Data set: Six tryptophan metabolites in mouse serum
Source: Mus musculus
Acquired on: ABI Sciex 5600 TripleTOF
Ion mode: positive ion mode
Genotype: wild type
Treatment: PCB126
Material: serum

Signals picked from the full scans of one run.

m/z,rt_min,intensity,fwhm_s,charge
109.1003,8.75,1.3e2,24,-
285.1022,8.79,2.1e3,17,-
546.2147,8.79,1.9e3,14,-
292.2116,8.79,1.5e3,12,-
121.1008,8.79,1.5e3,10,-
531.2486,8.79,1.4e3,12,-
547.2188,8.79,1.2e3,14,-
303.0750,8.79,1.1e3,10,-
203.1272,8.79,9.4e2,14,-
241.0747,8.79,9.3e2,10,-
267.1223,8.79,6.4e2,7,-
409.2804,8.79,5.5e2,14,1
167.1059,8.79,5.1e2,7,-
227.1269,8.79,4.6e2,17,-
178.0712,8.79,4.2e2,14,-
153.0221,8.79,3.8e2,10,-
221.1503,8.79,2.9e2,26,-
271.1173,8.79,2.8e2,62,-
511.3502,8.79,2.5e2,38,-
149.0233,8.79,2.4e2,14,-
382.2796,8.79,2.3e2,31,-
412.2905,8.79,2.1e2,31,-
101.0594,8.79,1.4e2,31,-
171.1012,8.83,2.3e3,7,-
331.2102,8.83,2.1e3,19,1
271.1500,8.83,2.1e3,21,-
329.1942,8.83,9.8e2,138,-
125.0955,8.83,9.5e2,12,-
283.1529,8.83,8.6e2,7,-
293.1981,8.83,6.2e2,24,-
387.2358,8.83,5.7e2,40,-
215.0585,8.83,5.5e2,12,-
331.1087,8.83,4.7e2,17,-
484.3507,8.83,4.1e2,21,-
371.2057,8.83,3.7e2,33,-
369.1947,8.83,3.4e2,12,-
327.1407,8.83,3.4e2,21,-
153.0908,8.83,3.1e2,26,-
493.3028,8.83,2.8e2,19,-
143.1058,8.83,2.8e2,14,-
61.0393,8.83,2.8e2,162,-
172.9756,8.83,2.7e2,29,-
374.2239,8.83,2.4e2,69,-
184.1139,8.87,5.6e2,7,-
83.9966,8.87,4.3e2,197,-
371.1023,8.87,4.3e2,40,-
426.3109,8.87,4.1e2,17,-
190.9339,8.87,3.8e2,14,-
125.9861,8.87,3.0e2,52,-
429.2444,8.87,2.8e2,14,-
279.0942,8.87,2.5e2,57,-
454.3031,8.87,2.2e2,45,-
384.2942,8.95,2.0e2,48,-
418.2507,8.95,1.6e2,45,-
186.9563,8.99,4.0e2,116,-
251.1266,8.99,3.7e2,26,-
193.1217,8.99,3.4e2,24,-
316.1808,8.99,2.1e2,19,-
542.3945,8.99,1.6e2,24,-
85.9397,8.99,1.6e2,12,-
155.1064,9.03,3.6e2,12,-
373.1858,9.03,2.8e2,45,-
138.9768,9.03,1.8e2,19,-
393.2981,9.03,1.4e2,21,-
158.1536,9.03,8.8e1,14,-
295.1525,9.07,2.2e3,10,1
459.2589,9.07,5.7e2,14,-
512.3465,9.07,1.8e2,38,-
112.9555,9.11,1.2e3,192,-
209.1160,9.11,7.5e2,12,-
169.1223,9.11,2.3e2,14,-
563.3754,9.11,1.3e2,19,-
314.1686,9.11,1.1e2,21,-
130.9661,9.15,1.5e3,59,-
401.2152,9.15,6.6e2,12,-
583.4056,9.15,5.7e2,12,-
293.1365,9.15,5.3e2,19,-
555.2490,9.15,5.1e2,10,-
279.1589,9.15,4.7e2,10,-
489.3043,9.15,4.4e2,31,-
337.2234,9.15,4.0e2,43,-
128.9505,9.15,3.8e2,221,-
537.3231,9.15,3.5e2,19,-
355.1752,9.15,3.1e2,19,-
223.1321,9.15,2.9e2,43,-
131.9295,9.15,2.9e2,131,-
184.9857,9.15,2.6e2,24,-
274.1698,9.15,2.5e2,12,-
179.1055,9.15,2.3e2,31,-
258.8864,9.15,2.3e2,17,-
194.1182,9.15,2.1e2,31,-
61.0070,9.15,2.0e2,90,-
249.1846,9.15,1.8e2,17,-
151.1115,9.15,1.7e2,17,-
344.1768,9.15,1.6e2,21,-
77.9980,9.15,1.5e2,14,-
205.0852,9.15,1.1e2,19,-
325.1602,9.19,3.1e2,21,-
487.2892,9.19,2.7e2,10,-
251.1629,9.19,2.5e2,19,-
417.1655,9.19,2.4e2,17,-
302.1663,9.19,1.9e2,19,-
605.3843,9.19,1.5e2,31,-
153.0530,9.19,1.5e2,21,-
195.9119,9.19,1.4e2,31,-
69.9931,9.19,8.8e1,19,-
531.1747,9.23,6.8e2,14,-
645.1820,9.23,5.2e2,12,-
533.1718,9.23,5.1e2,19,-
641.1885,9.27,1.2e3,14,1
484.3504,9.27,1.8e2,78,-
125.9644,9.27,1.2e2,26,-
357.1893,9.31,5.3e2,17,-
729.2181,9.31,4.1e2,10,-
115.9633,9.31,3.6e2,29,-
432.2674,9.31,3.4e2,50,-
98.9607,9.31,3.1e2,152,-
71.9288,9.31,3.1e2,81,-
222.1474,9.31,2.8e2,10,-
269.6376,9.31,2.6e2,19,-
285.2793,9.31,2.5e2,21,-
365.1973,9.31,2.3e2,29,-
197.1161,9.31,2.1e2,21,-
511.3464,9.31,1.9e2,17,-
221.1159,9.31,1.8e2,31,-
173.0793,9.31,1.8e2,55,-
351.2381,9.35,4.2e2,19,-
397.1883,9.35,4.1e2,19,-
217.1055,9.35,4.0e2,19,-
139.1109,9.35,3.6e2,12,-
110.0083,9.35,3.2e2,52,-
371.2085,9.35,3.1e2,12,-
396.2623,9.35,2.9e2,31,-
512.2691,9.35,2.9e2,12,-
459.2542,9.35,2.6e2,43,-
186.2218,9.35,2.2e2,50,-
470.3326,9.35,2.2e2,36,-
137.9636,9.35,2.1e2,50,-
352.2368,9.35,2.0e2,12,-
85.9402,9.35,1.4e2,12,-
290.1511,9.39,3.5e2,17,-
337.1627,9.39,2.8e2,19,-
253.1423,9.39,1.7e2,40,-
554.2468,9.43,1.9e3,12,-
560.2631,9.43,1.5e3,14,1
533.3272,9.43,1.5e3,17,1
570.2173,9.43,1.4e3,12,-
569.2121,9.43,1.4e3,14,-
298.1405,9.43,6.3e2,10,-
572.2195,9.43,4.4e2,14,-
276.1047,9.43,2.9e2,19,-
316.1804,9.43,2.6e2,10,-
985.5957,9.43,1.9e2,19,-
281.1369,9.47,7.3e2,12,-
277.1414,9.47,5.1e2,14,-
985.7087,9.47,3.2e2,10,-
291.1553,9.47,3.0e2,21,-
241.1437,9.47,2.9e2,17,-
297.1680,9.47,2.9e2,26,-
445.2432,9.47,2.2e2,78,-
360.2103,9.47,2.2e2,17,-
171.9933,9.47,1.9e2,19,-
184.0592,9.47,1.9e2,55,-
345.1882,9.47,1.6e2,29,-
131.9677,9.47,1.4e2,24,-
875.1099,9.51,1.2e3,10,-
777.7652,9.51,1.1e3,7,3
777.8765,9.51,1.1e3,12,-
874.9832,9.51,1.1e3,10,-
875.2343,9.51,1.0e3,12,-
874.8608,9.51,8.7e2,12,2
700.1892,9.51,7.1e2,10,-
467.3211,9.51,5.4e2,19,-
777.6507,9.51,4.9e2,10,3
195.0999,9.51,4.7e2,19,-
983.2469,9.51,4.5e2,14,-
821.3705,9.51,4.3e2,26,-
759.8666,9.51,4.2e2,10,-
874.7294,9.51,3.7e2,10,-
999.5448,9.51,3.3e2,10,-
459.1320,9.51,3.2e2,12,-
305.1595,9.51,3.2e2,17,-
874.6079,9.51,2.8e2,10,-
860.9655,9.51,2.8e2,17,-
413.2629,9.51,2.7e2,19,-
338.2203,9.51,2.5e2,17,-
563.3789,9.51,2.1e2,14,-
415.2276,9.51,2.0e2,38,-
258.8875,9.51,2.0e2,12,-
145.9546,9.51,2.0e2,43,-
128.9696,9.51,1.7e2,43,-
221.1530,9.51,1.6e2,12,-
759.5344,9.54,2.3e3,12,-
853.7227,9.54,2.3e3,12,2
759.0874,9.54,2.1e3,12,3
976.2539,9.54,2.1e3,12,-
975.6819,9.54,2.0e3,12,-
854.4735,9.54,1.9e3,10,-
975.5385,9.54,1.4e3,10,1
683.4800,9.54,1.3e3,12,-
